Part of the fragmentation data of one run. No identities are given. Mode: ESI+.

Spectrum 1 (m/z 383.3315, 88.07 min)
```
  '137.1694' '34'
  '157.1182' '61'
  '161.1313' '34'
  '163.1909' '81'
  '165.1837' '37'
  '175.1975' '44'
  '183.0891' '64'
  '193.1290' '76'
  '211.2089' '42'
  '213.2365' '38'
  '223.2347' '46'
  '239.2223' '34'
  '247.2161' '257'
  '251.1482' '49'
  '253.3174' '43'
  '277.1436' '45'
  '281.3487' '35'
  '295.2658' '112'
  '301.2130' '246'
  '305.3156' '37'
  '309.3012' '52'
  '321.2832' '33'
  '323.2591' '339'
  '324.2308' '57'
  '325.2713' '191'
  '327.0596' '516'
  '328.1855' '105'
  '338.3020' '38'
  '339.4084' '49'
  '340.2448' '53'
  '341.3777' '54'
  '347.2999' '128'
  '349.3282' '32'
  '355.3704' '40'
  '365.3127' '999'
  '366.2914' '228'
```

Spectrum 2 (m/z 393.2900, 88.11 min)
```
  '113.0999' '300'
  '149.0521' '486'
  '150.0326' '507'
  '151.0511' '395'
  '155.0933' '47'
  '168.1519' '89'
  '169.1635' '111'
  '179.1568' '55'
  '235.1367' '63'
  '239.2894' '105'
  '261.3051' '85'
  '262.2180' '87'
  '263.2043' '138'
  '267.3070' '56'
  '279.0835' '92'
  '280.2245' '573'
  '281.2251' '653'
  '291.2132' '71'
  '305.3088' '76'
  '308.7642' '58'
  '331.3944' '51'
  '332.3230' '35'
  '333.2758' '257'
  '334.2830' '75'
  '335.2277' '192'
  '336.1678' '54'
  '336.9739' '35'
  '347.3843' '100'
  '349.3398' '82'
  '350.4222' '54'
  '351.4217' '68'
  '358.3406' '67'
  '361.4053' '46'
  '365.1782' '56'
  '375.3214' '999'
  '376.3986' '368'
```

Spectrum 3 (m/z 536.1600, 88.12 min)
```
  '95.0858' '25'
  '106.9155' '20'
  '109.1017' '31'
  '123.1166' '23'
  '149.0448' '672'
  '167.0553' '135'
  '189.1655' '21'
  '221.0843' '114'
  '223.0633' '102'
  '225.0429' '37'
  '239.0933' '52'
  '261.9051' '32'
  '263.9098' '23'
  '281.0509' '728'
  '293.7609' '21'
  '299.0615' '999'
  '302.9093' '53'
  '320.9197' '73'
  '322.9141' '26'
  '326.9638' '52'
  '341.0187' '104'
  '344.9762' '275'
  '355.0649' '37'
  '358.8435' '91'
  '359.0274' '170'
  '392.8507' '24'
  '415.0360' '392'
  '417.8570' '304'
  '418.8577' '31'
  '434.8589' '25'
  '451.8635' '55'
  '476.7534' '28'
  '476.8692' '180'
```

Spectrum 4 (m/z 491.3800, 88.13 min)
```
  '95.0856' '443'
  '97.1009' '491'
  '107.9318' '298'
  '109.1014' '999'
  '123.0411' '497'
  '137.0559' '413'
  '137.1320' '511'
  '175.1107' '453'
  '181.0831' '444'
  '197.0783' '730'
  '211.0936' '396'
  '224.9776' '464'
  '255.1196' '500'
  '269.1347' '513'
  '276.7318' '282'
  '313.1034' '287'
  '416.8199' '298'
  '420.6697' '302'
  '444.0972' '363'
```

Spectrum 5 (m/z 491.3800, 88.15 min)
```
  '193.2063' '55'
  '269.2928' '73'
  '270.2348' '68'
  '283.3410' '53'
  '287.3296' '52'
  '295.2033' '43'
  '305.3486' '42'
  '329.3449' '64'
  '355.1727' '81'
  '361.0785' '57'
  '379.2937' '46'
  '385.2546' '45'
  '397.2954' '45'
  '403.2747' '176'
  '404.2976' '42'
  '407.2567' '85'
  '415.4297' '106'
  '417.2942' '52'
  '429.4358' '68'
  '431.3032' '417'
  '432.2621' '139'
  '433.3367' '248'
  '434.2712' '45'
  '435.3314' '101'
  '445.4325' '84'
  '447.3600' '67'
  '448.3901' '69'
  '449.3675' '60'
  '455.5038' '147'
  '456.4026' '65'
  '461.4676' '45'
  '473.4388' '999'
  '474.4270' '294'
  '475.3409' '67'
  '482.8313' '87'
  '483.4741' '63'
```

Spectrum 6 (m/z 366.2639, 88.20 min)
```
  '151.1676' '72'
  '164.0604' '46'
  '171.2025' '64'
  '181.1217' '37'
  '185.2299' '44'
  '191.1736' '62'
  '196.1895' '51'
  '216.1556' '63'
  '226.2163' '37'
  '235.2676' '69'
  '252.2319' '58'
  '253.0847' '58'
  '264.2149' '43'
  '265.2521' '259'
  '268.3356' '40'
  '270.1693' '57'
  '281.1458' '77'
  '284.2422' '73'
  '286.2815' '47'
  '287.1335' '63'
  '294.1140' '44'
  '306.2422' '294'
  '307.1400' '296'
  '308.0202' '131'
  '309.1133' '439'
  '309.8163' '46'
  '321.3349' '54'
  '322.3732' '105'
  '324.2717' '66'
  '325.2117' '89'
  '331.3148' '322'
  '332.0408' '60'
  '336.1332' '77'
  '340.1379' '102'
  '348.2769' '932'
  '349.3434' '999'
```

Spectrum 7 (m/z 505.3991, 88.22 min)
```
  '241.2395' '49'
  '257.2543' '48'
  '295.1281' '47'
  '307.0772' '40'
  '319.3657' '45'
  '333.2890' '48'
  '337.4086' '40'
  '355.1538' '41'
  '357.3224' '70'
  '361.0386' '60'
  '365.3844' '63'
  '393.3896' '62'
  '395.4855' '36'
  '399.3981' '48'
  '405.4401' '45'
  '407.7908' '37'
  '417.2575' '100'
  '419.2298' '40'
  '420.4084' '73'
  '423.3115' '52'
  '427.2950' '79'
  '431.5166' '90'
  '435.2997' '37'
  '445.4657' '360'
  '446.3702' '53'
  '447.4022' '193'
  '455.8812' '109'
  '459.7019' '97'
  '461.1007' '117'
  '463.4176' '123'
  '469.3734' '94'
  '470.5636' '73'
  '471.4594' '38'
  '487.5151' '999'
  '488.4934' '300'
  '496.9837' '195'
```

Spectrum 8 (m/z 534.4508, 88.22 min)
```
  '114.1255' '507'
  '161.9761' '456'
  '162.8348' '592'
  '339.6906' '491'
  '434.1256' '440'
  '442.0580' '433'
  '467.4663' '498'
  '474.8717' '999'
```

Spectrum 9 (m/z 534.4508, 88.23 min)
```
  '196.8406' '56'
  '255.2492' '124'
  '267.2525' '67'
  '269.2848' '63'
  '270.2824' '72'
  '295.2789' '74'
  '303.2596' '70'
  '343.3952' '59'
  '350.7159' '67'
  '367.3570' '70'
  '399.3246' '65'
  '403.3152' '116'
  '411.0235' '69'
  '422.4731' '84'
  '446.7261' '151'
  '447.4713' '118'
  '449.4054' '68'
  '457.6870' '104'
  '461.4043' '94'
  '472.5486' '153'
  '473.4083' '57'
  '474.3343' '440'
  '475.3715' '388'
  '476.5099' '165'
  '477.4260' '74'
  '484.5674' '108'
  '488.7245' '60'
  '489.3285' '59'
  '490.6975' '82'
  '491.5714' '57'
  '498.3995' '210'
  '499.3871' '61'
  '501.3252' '71'
  '516.5652' '999'
  '517.4905' '958'
  '518.4185' '152'
```

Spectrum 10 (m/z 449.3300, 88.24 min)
```
  '141.1460' '999'
  '142.0836' '662'
  '165.1178' '97'
  '183.1845' '62'
  '204.8337' '46'
  '221.2329' '60'
  '229.2598' '31'
  '233.2724' '59'
  '239.2079' '41'
  '263.2363' '36'
  '287.2921' '36'
  '290.2399' '904'
  '291.2740' '928'
  '293.2720' '57'
  '301.2688' '47'
  '305.2677' '41'
  '307.2184' '96'
  '308.3128' '179'
  '309.3409' '477'
  '320.8657' '77'
  '333.3497' '44'
  '335.3950' '90'
  '337.6817' '47'
  '350.3561' '35'
  '358.9612' '99'
  '362.3452' '61'
  '365.4014' '43'
  '371.3002' '52'
  '389.4378' '214'
  '390.2723' '61'
  '391.4274' '163'
  '411.3826' '51'
  '413.3285' '120'
  '414.4848' '97'
  '432.3708' '343'
  '433.7689' '144'
```

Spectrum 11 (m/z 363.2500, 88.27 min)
```
  '95.0852' '37'
  '106.9533' '38'
  '109.1007' '88'
  '123.0803' '59'
  '123.1172' '34'
  '125.0964' '40'
  '128.9491' '27'
  '133.0853' '37'
  '149.0232' '999'
  '149.1326' '37'
  '159.9659' '28'
  '174.9765' '30'
  '188.9151' '31'
  '216.1413' '32'
  '251.0454' '124'
  '261.0577' '45'
  '274.1360' '29'
  '280.9064' '48'
  '303.2669' '33'
  '307.1092' '265'
  '314.9254' '40'
  '321.9326' '54'
  '345.2291' '54'
  '345.2535' '57'
  '345.3054' '48'
```

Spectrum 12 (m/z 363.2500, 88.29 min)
```
  '99.1189' '444'
  '133.0422' '24'
  '149.0848' '174'
  '151.0662' '24'
  '177.1348' '29'
  '195.1370' '49'
  '219.1354' '26'
  '247.0697' '999'
  '248.1906' '24'
  '257.2259' '20'
  '265.1233' '227'
  '275.2439' '21'
  '303.1822' '210'
  '304.0823' '64'
  '305.1825' '128'
  '306.1248' '39'
  '307.2278' '134'
  '317.1818' '62'
  '319.2916' '74'
  '320.3650' '22'
  '321.1617' '70'
  '322.1210' '42'
  '327.2812' '68'
  '328.2810' '21'
  '335.3127' '22'
  '345.2544' '503'
  '346.1832' '185'
```

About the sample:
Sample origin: Mus musculus; MERS coronavirus
Acquired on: LTQ Orbitrap Velos
This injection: dose: 5x10^4 pfu; material: lung; time: day 7; method: lipidomics LC-MS/MS positive mode, LTQ Orbitrap Velos, HSS T3; strain: C57BL/6J-hDPP4; treatment: icMERS-CoV MA1 infection, 5x10^4 pfu
Dataset: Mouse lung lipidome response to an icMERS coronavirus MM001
